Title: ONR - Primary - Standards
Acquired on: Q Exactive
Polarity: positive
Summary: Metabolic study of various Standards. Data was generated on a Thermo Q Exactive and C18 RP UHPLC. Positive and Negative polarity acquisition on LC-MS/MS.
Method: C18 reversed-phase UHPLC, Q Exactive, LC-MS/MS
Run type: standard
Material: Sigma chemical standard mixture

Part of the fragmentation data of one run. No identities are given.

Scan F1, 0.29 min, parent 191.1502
Product m/z;abundance
90.9034;0.08
105.9632;0.53
118.0862;0.50
128.9506;0.06
131.9299;0.39
133.0645;0.09
149.9407;1.00
149.9520;0.17
167.9511;0.29
167.9774;0.08
168.9469;0.07
185.7757;0.07

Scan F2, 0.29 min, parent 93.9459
Product m/z;abundance
56.0477;0.05
61.0598;0.05
71.0294;1.00
72.9373;0.11
74.9378;0.26
75.9357;0.60
76.9333;0.10
93.9459;0.28

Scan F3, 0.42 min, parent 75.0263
Product m/z;abundance
56.9653;0.10
57.0452;0.61
57.9352;0.06
62.9901;1.00
65.0058;0.04
75.0263;0.80

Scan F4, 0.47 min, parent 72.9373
Product m/z;abundance
55.0547;0.10
55.9349;0.16
57.0578;0.04
72.9374;1.00

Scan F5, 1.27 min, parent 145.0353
Product m/z;abundance
62.9295;0.05
84.9598;0.09
97.0077;0.08
121.9663;0.25
122.0194;1.00

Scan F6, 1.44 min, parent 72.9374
Product m/z;abundance
55.0548;0.11
55.9349;0.15
56.0581;0.01
57.0578;0.04
72.9374;1.00

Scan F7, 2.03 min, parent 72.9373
Product m/z;abundance
55.0547;0.14
55.9349;0.16
56.0582;0.01
57.0578;0.05
72.9374;1.00

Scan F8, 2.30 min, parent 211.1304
Product m/z;abundance
51.9701;0.04
88.9525;0.05
128.9507;0.36
146.9612;0.22
147.9682;0.06
170.9130;0.06
188.9210;0.30
211.1303;1.00

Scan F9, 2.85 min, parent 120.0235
Product m/z;abundance
60.9869;0.03
78.9972;0.19
84.9598;0.08
97.0077;0.83
102.0131;0.08
102.0913;0.06
120.0237;1.00

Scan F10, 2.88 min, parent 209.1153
Product m/z;abundance
84.9599;0.99
102.9701;0.09
125.9862;0.06
143.9966;0.10
149.0597;0.26
178.0848;0.06
186.9199;0.07
189.8919;0.06
209.1150;1.00

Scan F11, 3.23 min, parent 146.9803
Product m/z;abundance
64.9276;0.20
97.0078;0.07
105.9538;0.10
122.0194;0.11
123.0226;0.05
123.9644;1.00
124.0149;0.35
128.9507;0.12
130.0286;0.04
146.9806;0.04

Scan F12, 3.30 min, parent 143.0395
Product m/z;abundance
70.0129;0.06
78.9973;0.06
79.0181;0.30
84.9598;0.17
88.0232;0.12
97.0077;0.23
102.0131;0.08
120.0236;1.00

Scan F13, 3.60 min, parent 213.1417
Product m/z;abundance
90.9031;0.03
129.0478;0.26
131.0271;0.06
131.9297;0.12
131.9740;0.02
145.0428;0.37
147.0219;0.03
149.9404;0.25
173.0010;0.05
179.0997;0.07
195.1313;0.21
197.1104;0.09
213.1418;1.00

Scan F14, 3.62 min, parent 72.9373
Product m/z;abundance
55.0548;0.28
55.9349;0.14
56.0581;0.01
57.0578;0.09
72.9374;1.00

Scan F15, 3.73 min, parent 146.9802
Product m/z;abundance
64.9276;0.20
97.0076;0.05
105.9538;0.10
122.0192;0.08
123.9644;1.00
124.0149;0.31
128.9508;0.05

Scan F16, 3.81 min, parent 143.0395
Product m/z;abundance
70.0129;0.06
78.9972;0.07
79.0180;0.24
84.9598;0.17
88.0232;0.11
97.0077;0.24
102.0130;0.08
120.0236;1.00

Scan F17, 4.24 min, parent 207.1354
Product m/z;abundance
84.9598;1.00
102.9703;0.18
115.9644;0.06
120.9809;0.04
125.9864;0.19
143.9969;0.32
149.0593;0.04

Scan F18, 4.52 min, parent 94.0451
Product m/z;abundance
71.0294;1.00
80.0345;0.19

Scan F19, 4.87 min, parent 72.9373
Product m/z;abundance
55.0548;0.07
55.9349;0.13
56.0499;0.02
57.0577;0.01
71.0294;0.01
72.9374;1.00

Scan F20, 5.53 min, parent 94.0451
Product m/z;abundance
53.9981;0.04
67.0546;0.07
71.0294;1.00
72.0281;0.08
80.0345;0.15

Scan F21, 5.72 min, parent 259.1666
Product m/z;abundance
58.0656;0.11
60.9386;0.05
62.9039;0.05
66.9847;0.05
167.9716;0.06
245.9207;0.06
259.1672;1.00

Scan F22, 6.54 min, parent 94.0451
Product m/z;abundance
53.9980;0.07
71.0295;1.00
80.0346;0.20

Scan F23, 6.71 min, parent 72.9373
Product m/z;abundance
55.0547;0.02
55.9349;0.12
56.0500;0.03
59.5215;0.03
71.0293;0.01
72.9374;1.00

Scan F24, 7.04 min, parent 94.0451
Product m/z;abundance
53.9979;0.08
62.0242;0.07
71.0294;1.00
80.0346;0.17

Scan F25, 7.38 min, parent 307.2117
Product m/z;abundance
155.0195;0.25
171.0141;1.00
239.1131;0.30
307.2147;0.27

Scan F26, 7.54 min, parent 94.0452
Product m/z;abundance
53.9980;0.09
71.0294;1.00
80.0347;0.20

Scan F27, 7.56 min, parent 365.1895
Product m/z;abundance
57.0703;0.05
218.9106;0.05
268.1107;0.06
279.1048;0.08
281.1196;0.30
299.1310;0.22
301.1459;1.00
302.1499;0.11
309.1477;0.08
319.1560;0.66
342.8142;0.10

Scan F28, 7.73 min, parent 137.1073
Product m/z;abundance
56.9427;0.39
56.9653;0.20
57.9353;0.11
72.9374;1.00
74.0967;0.18
90.9478;0.39
98.9614;0.05
108.9583;0.06
113.9638;0.71
116.9720;0.71
130.9664;0.05
131.9743;0.25

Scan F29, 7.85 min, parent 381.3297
Product m/z;abundance
93.9473;0.04
104.8544;0.04
129.0484;0.19
145.0433;0.23
381.3304;1.00

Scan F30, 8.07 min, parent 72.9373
Product m/z;abundance
55.0547;0.03
55.9349;0.15
56.0500;0.07
59.5217;0.01
72.9374;1.00

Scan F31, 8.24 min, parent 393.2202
Product m/z;abundance
307.1339;0.18
309.1503;0.34
311.1656;0.21
327.1601;0.18
329.1771;1.00
330.1816;0.10
347.1880;0.31

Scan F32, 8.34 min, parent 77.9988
Product m/z;abundance
63.9981;0.12
72.9374;1.00

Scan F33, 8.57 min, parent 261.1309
Product m/z;abundance
50.6344;0.04
51.6634;0.04
53.1384;0.04
53.3457;0.04
63.2247;0.04
91.3190;0.04
96.8567;0.05
105.3470;0.05
235.6095;0.05
261.1306;1.00

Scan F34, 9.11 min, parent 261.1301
Product m/z;abundance
56.8933;0.02
58.0417;0.02
58.0657;0.04
62.9873;0.02
95.9195;0.03
261.1315;1.00

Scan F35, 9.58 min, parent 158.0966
Product m/z;abundance
57.0704;0.04
102.0912;0.11
106.9138;0.01
117.9598;0.04
135.9820;0.02
158.0966;1.00

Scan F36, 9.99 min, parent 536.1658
Product m/z;abundance
73.0471;0.12
91.0574;0.26
149.0450;0.20
167.0556;0.44
223.0637;0.06
225.0425;0.06
239.0947;0.10
281.0505;0.12
283.0296;0.05
299.0615;1.00
300.0614;0.13
344.9768;0.14
359.0300;0.08
415.0367;0.10

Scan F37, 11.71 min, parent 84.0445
Product m/z;abundance
56.0500;0.15
84.0446;1.00

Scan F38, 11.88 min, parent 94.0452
Product m/z;abundance
62.0243;0.06
71.0294;1.00
72.0282;0.07
80.0346;0.18

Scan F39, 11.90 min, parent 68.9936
Product m/z;abundance
55.9349;1.00
57.9353;0.05
